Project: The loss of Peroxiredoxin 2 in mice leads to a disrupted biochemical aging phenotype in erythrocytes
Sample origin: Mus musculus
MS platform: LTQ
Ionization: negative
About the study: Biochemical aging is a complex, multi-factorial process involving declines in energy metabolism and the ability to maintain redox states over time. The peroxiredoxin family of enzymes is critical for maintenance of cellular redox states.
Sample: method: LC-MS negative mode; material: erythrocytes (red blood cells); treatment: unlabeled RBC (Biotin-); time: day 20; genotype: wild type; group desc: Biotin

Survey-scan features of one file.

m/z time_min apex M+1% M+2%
370.3 4.30 2.5e3 - -
474.3 4.30 1.8e3 - -
485.6 4.30 1.6e3 - -
442.8 4.30 1.5e3 - -
463.5 4.30 1.4e3 - -
443.7 4.30 1.3e3 - -
382.0 4.30 1.3e3 - -
356.7 4.31 5.4e3 - -
333.6 4.31 4.3e3 - -
191.2 4.31 3.0e3 - -
300.5 4.31 2.9e3 - -
358.6 4.31 1.8e3 - -
426.8 4.31 1.6e3 - -
468.7 4.31 1.6e3 - -
474.8 4.31 1.5e3 - -
338.2 4.31 1.5e3 - -
336.0 4.31 1.5e3 - -
476.5 4.31 1.4e3 - -
478.6 4.31 1.4e3 - -
409.6 4.31 1.4e3 - -
550.2 4.31 1.3e3 - -
737.2 4.31 1.3e3 - -
524.9 4.31 2.3e3 45 -
432.5 4.31 2.1e3 - -
404.7 4.31 1.8e3 - -
401.9 4.31 1.5e3 - -
414.9 4.31 1.5e3 - -
576.2 4.31 1.4e3 - -
307.2 4.31 1.3e3 - -
499.7 4.31 1.3e3 - -
127.1 4.32 7.9e3 - -
195.1 4.32 6.5e3 - -
416.3 4.32 2.5e3 - -
344.8 4.32 1.9e3 - -
500.3 4.32 1.6e3 - -
454.8 4.32 1.5e3 - -
377.5 4.32 1.5e3 - -
670.3 4.32 1.5e3 - -
600.9 4.32 1.3e3 - -
408.0 4.32 1.3e3 - -
